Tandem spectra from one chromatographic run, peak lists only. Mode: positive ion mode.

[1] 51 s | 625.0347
[622.0284,100],
[623.0320,38],
[540.0049,17],
[477.9884,8],
[558.0161,7],
[393.9682,5],
[455.9876,5],
[541.0070,5],
[475.9926,4],
[413.9775,3]

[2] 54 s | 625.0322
[622.0287,100],
[623.0314,33],
[540.0064,15],
[477.9894,8],
[393.9723,5],
[558.0161,5],
[475.9940,4],
[541.0081,4],
[455.9885,4],
[413.9759,3]

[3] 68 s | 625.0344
[622.0284,100],
[623.0304,31],
[540.0049,15],
[477.9881,8],
[558.0182,5],
[393.9710,5],
[541.0072,4],
[455.9866,4],
[475.9944,4],
[331.9539,3]

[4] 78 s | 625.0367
[622.0283,100],
[623.0313,36],
[540.0060,17],
[477.9901,9],
[558.0169,6],
[393.9697,5],
[541.0070,5],
[475.9929,4],
[455.9871,4],
[415.9730,3]

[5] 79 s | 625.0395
[622.0278,100],
[623.0316,33],
[540.0067,14],
[477.9883,8],
[541.0068,6],
[558.0129,5],
[393.9690,4],
[475.9929,4],
[455.9861,4],
[413.9743,4]

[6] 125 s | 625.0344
[622.0286,100],
[623.0312,43],
[540.0048,18],
[477.9886,9],
[541.0074,6],
[558.0176,5],
[455.9856,5],
[393.9718,5],
[475.9918,4],
[413.9776,4]

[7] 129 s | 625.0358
[622.0287,100],
[623.0310,33],
[540.0060,15],
[477.9899,8],
[558.0150,6],
[475.9936,5],
[455.9866,5],
[541.0087,4],
[393.9720,4],
[331.9542,3]

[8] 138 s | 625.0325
[622.0287,100],
[623.0310,34],
[540.0056,13],
[558.0157,6],
[477.9881,5],
[393.9707,4],
[455.9887,4],
[541.0094,4],
[475.9925,3],
[331.9510,3]

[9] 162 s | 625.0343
[622.0284,100],
[623.0297,36],
[540.0055,17],
[477.9887,7],
[558.0140,7],
[393.9692,6],
[475.9919,6],
[541.0082,6],
[455.9902,5],
[331.9546,4]

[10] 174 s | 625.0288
[622.0286,100],
[623.0303,35],
[540.0056,15],
[477.9876,7],
[558.0148,5],
[393.9706,5],
[541.0089,5],
[475.9926,5],
[455.9856,4],
[478.9840,3]

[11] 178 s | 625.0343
[622.0284,100],
[623.0295,40],
[540.0048,14],
[477.9883,8],
[393.9690,7],
[558.0153,6],
[475.9917,4],
[415.9714,4],
[541.0062,4],
[413.9752,4]

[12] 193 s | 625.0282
[622.0291,100],
[623.0307,32],
[540.0057,14],
[477.9891,7],
[393.9733,4],
[331.9556,3],
[558.0160,3],
[475.9948,3],
[541.0110,3],
[413.9773,3]

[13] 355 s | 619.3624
[540.0069,100],
[477.9897,59],
[475.9940,35],
[558.0170,34],
[393.9726,30],
[455.9863,23],
[413.9786,18],
[541.0089,16],
[331.9529,13],
[415.9718,13]

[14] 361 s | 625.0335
[622.0284,100],
[623.0328,37],
[540.0051,18],
[477.9893,7],
[455.9886,5],
[413.9776,5],
[393.9686,5],
[475.9923,5],
[541.0099,5],
[415.9719,4]

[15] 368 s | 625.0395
[622.0288,100],
[623.0318,40],
[540.0063,23],
[477.9938,9],
[558.0177,6],
[393.9713,6],
[475.9966,6],
[413.9784,5],
[541.0070,4],
[455.9858,4]

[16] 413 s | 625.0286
[622.0283,100],
[623.0331,37],
[540.0056,11],
[558.0140,8],
[477.9909,7],
[541.0090,7],
[393.9691,6],
[475.9918,5],
[415.9742,5],
[289.9424,5]

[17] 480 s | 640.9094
[640.9034,100],
[617.9099,47],
[87.0434,23],
[348.1914,20],
[317.8896,19],
[345.1509,19],
[639.1591,19],
[197.1148,19],
[617.4033,19],
[618.9066,19]

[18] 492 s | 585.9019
[157.1209,100],
[558.0145,81],
[565.3868,66],
[410.1973,58],
[299.1500,56],
[519.2772,56],
[287.1891,53],
[213.0858,52],
[215.1664,52],
[244.8580,52]

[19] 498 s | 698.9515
[698.9536,100],
[675.4451,35],
[87.0437,28],
[475.2788,17],
[417.2431,15],
[328.3419,14],
[359.2359,14],
[134.0069,13],
[565.3566,13],
[151.0262,13]

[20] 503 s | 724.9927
[87.0434,100],
[399.2369,58],
[203.1276,56],
[341.1958,43],
[685.4356,40],
[426.2750,33],
[175.1350,30],
[213.9789,29],
[417.2494,28],
[704.4468,28]

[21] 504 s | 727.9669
[727.9702,100],
[87.0435,15],
[457.2890,12],
[417.2422,11],
[87.0250,10],
[725.8355,10],
[685.4345,9],
[704.9713,9],
[203.1243,9],
[725.4886,8]

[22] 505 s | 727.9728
[727.9733,100],
[87.0430,14],
[203.1250,10],
[685.4335,10],
[255.1571,9],
[417.2508,8],
[649.4084,7],
[233.1748,7],
[687.4409,6],
[725.9864,6]

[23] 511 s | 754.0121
[87.0430,100],
[203.1272,70],
[233.1735,37],
[733.9877,33],
[200.1163,32],
[99.0819,30],
[707.4590,28],
[261.1725,26],
[377.2529,26],
[733.5018,26]

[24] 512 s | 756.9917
[756.9927,100],
[203.1288,25],
[87.0430,20],
[184.0766,11],
[475.2855,11],
[341.1939,10],
[417.2452,9],
[734.4848,9],
[649.4120,8],
[306.1724,7]

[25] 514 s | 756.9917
[756.9896,100],
[87.0435,20],
[203.1259,11],
[145.0855,9],
[184.0724,9],
[533.3235,7],
[341.1945,7],
[515.3246,7],
[733.4948,7],
[255.1601,7]

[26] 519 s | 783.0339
[87.0424,100],
[203.1287,68],
[475.2912,48],
[559.5182,33],
[233.1753,32],
[341.1929,30],
[175.1348,22],
[157.1214,19],
[255.1593,19],
[417.2394,17]

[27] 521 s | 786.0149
[786.0131,100],
[87.0431,20],
[203.1316,9],
[559.5162,7],
[763.0021,7],
[359.2083,6],
[341.1941,6],
[417.2484,5],
[261.1689,5],
[145.0855,5]

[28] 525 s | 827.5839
[203.1281,100],
[233.1754,82],
[176.1329,66],
[87.0438,64],
[825.4167,62],
[474.9961,56],
[291.2126,50],
[295.8857,50],
[82.9433,48],
[99.0642,44]

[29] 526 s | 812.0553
[87.0436,100],
[203.1282,45],
[261.1686,24],
[475.2920,20],
[255.1581,14],
[175.1327,14],
[117.0878,12],
[533.3188,12],
[341.1896,11],
[200.0924,11]

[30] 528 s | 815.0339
[815.0323,100],
[87.0424,28],
[203.1270,17],
[417.2487,9],
[261.1701,9],
[341.1917,8],
[258.1625,7],
[200.1233,7],
[255.1558,6],
[735.9093,6]

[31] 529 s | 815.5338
[815.5375,100],
[87.0441,32],
[203.1278,21],
[649.4234,21],
[475.2814,19],
[215.1400,17],
[261.1725,17],
[707.4377,17],
[533.3330,13],
[791.5042,13]

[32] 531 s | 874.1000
[874.1006,100],
[872.5906,51],
[291.2175,23],
[360.2554,21],
[233.1700,19],
[117.0895,18],
[153.0445,18],
[312.2125,15],
[170.0895,15],
[719.7322,14]

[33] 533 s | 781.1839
[781.1867,100],
[361.0236,22],
[356.0732,18],
[357.0674,14],
[355.0674,12],
[167.0542,11],
[299.0594,11],
[223.0628,11],
[216.9198,10],
[239.1024,10]

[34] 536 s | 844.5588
[844.5543,100],
[87.0431,25],
[261.1696,15],
[475.2825,15],
[341.1943,15],
[203.1276,14],
[255.1554,13],
[820.5541,11],
[841.5775,10],
[99.0790,9]

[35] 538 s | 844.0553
[844.0527,100],
[87.0417,35],
[203.1332,28],
[475.2920,26],
[821.0526,21],
[841.0709,21],
[359.2039,20],
[341.1950,19],
[258.1649,15],
[841.7835,15]

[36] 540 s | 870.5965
[203.1261,100],
[87.0439,82],
[870.6029,66],
[233.1752,46],
[429.2790,41],
[615.5754,39],
[117.0899,39],
[319.2172,37],
[261.1459,34],
[476.2823,33]

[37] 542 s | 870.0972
[203.1283,100],
[87.0437,86],
[533.3320,52],
[145.0848,46],
[870.0922,37],
[341.1924,35],
[200.1217,32],
[117.0889,28],
[261.1694,26],
[175.1346,24]

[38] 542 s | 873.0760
[873.0746,100],
[87.0437,17],
[145.0861,10],
[341.1913,9],
[870.6080,9],
[261.1735,8],
[591.3688,8],
[203.1256,8],
[533.3239,5],
[707.4576,5]

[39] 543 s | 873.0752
[873.0774,100],
[87.0430,24],
[203.1265,21],
[261.1678,11],
[533.3289,9],
[418.2422,8],
[870.5925,8],
[341.1968,8],
[475.2903,8],
[649.4165,8]

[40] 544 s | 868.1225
[87.0429,100],
[203.1266,38],
[261.1706,29],
[117.0891,23],
[221.1362,22],
[200.1237,18],
[475.2885,17],
[233.1708,15],
[115.0766,14],
[175.1351,14]

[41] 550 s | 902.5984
[902.6010,100],
[87.0428,39],
[203.1285,25],
[341.1934,14],
[881.5910,13],
[899.1075,13],
[200.1220,9],
[900.1228,7],
[115.0753,7],
[255.1599,7]

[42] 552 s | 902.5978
[902.6014,100],
[87.0443,35],
[203.1297,30],
[899.1083,21],
[261.1699,21],
[200.1226,18],
[399.2365,18],
[99.0780,17],
[899.6131,17],
[341.1973,17]

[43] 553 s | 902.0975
[902.0995,100],
[87.0426,19],
[203.1287,14],
[399.2296,11],
[899.6249,11],
[359.2114,10],
[899.1440,10],
[689.4457,9],
[360.2143,8],
[417.2378,8]

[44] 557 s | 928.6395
[87.0440,100],
[203.1247,65],
[261.1684,53],
[319.2110,51],
[475.2854,45],
[928.6394,41],
[117.0935,37],
[631.4028,23],
[926.6633,22],
[371.2536,22]

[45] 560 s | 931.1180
[931.1192,100],
[928.6393,25],
[87.0430,22],
[928.1335,11],
[200.1186,11],
[417.2428,10],
[203.1263,9],
[823.5397,9],
[418.2505,7],
[473.2740,7]

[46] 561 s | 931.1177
[931.1215,100],
[87.0435,18],
[203.1294,18],
[261.1629,9],
[928.1360,9],
[145.0842,8],
[99.0780,8],
[928.6363,8],
[765.5364,7],
[359.2041,7]

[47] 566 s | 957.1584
[203.1289,100],
[87.0435,96],
[261.1701,82],
[957.1619,64],
[233.1736,57],
[175.1318,54],
[200.1195,42],
[258.1599,31],
[417.2426,31],
[319.2102,30]

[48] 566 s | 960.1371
[960.1378,100],
[87.0428,46],
[958.1632,32],
[957.6559,26],
[203.1271,23],
[631.3923,17],
[563.3879,13],
[957.1743,11],
[958.2224,11],
[117.0912,11]

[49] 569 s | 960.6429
[960.6418,100],
[203.1287,75],
[87.0422,49],
[957.1593,46],
[417.2487,27],
[765.4788,26],
[359.2070,18],
[319.2100,18],
[457.2740,18],
[147.0200,17]

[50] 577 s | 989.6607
[989.6624,100],
[87.0423,54],
[203.1279,43],
[261.1719,39],
[200.1220,25],
[417.2441,24],
[341.1900,20],
[986.1760,19],
[986.6805,19],
[987.1802,19]

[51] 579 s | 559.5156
[559.5137,100],
[515.3259,17],
[195.9700,16],
[253.9267,13],
[183.0674,9],
[197.0783,9],
[242.2846,9],
[557.8357,9],
[198.0300,8],
[123.0408,8]

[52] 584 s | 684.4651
[87.0426,100],
[117.0917,90],
[233.1749,79],
[475.2868,58],
[195.9681,56],
[649.4357,53],
[291.2225,48],
[341.1898,46],
[261.1666,45],
[487.3202,45]

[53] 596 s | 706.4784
[706.4730,100],
[690.4813,14],
[175.1313,13],
[359.1994,13],
[317.8871,12],
[691.0779,11],
[365.7155,11],
[481.3099,11],
[669.9402,11],
[235.9595,10]

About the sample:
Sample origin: Homo sapiens
MS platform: maXis
Method: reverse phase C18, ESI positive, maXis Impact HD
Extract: methanol 100%
Side: Right
Time: clinic visit
Clinical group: transplant recipients, chronic illness
Material: axilla skin swab
Treatment: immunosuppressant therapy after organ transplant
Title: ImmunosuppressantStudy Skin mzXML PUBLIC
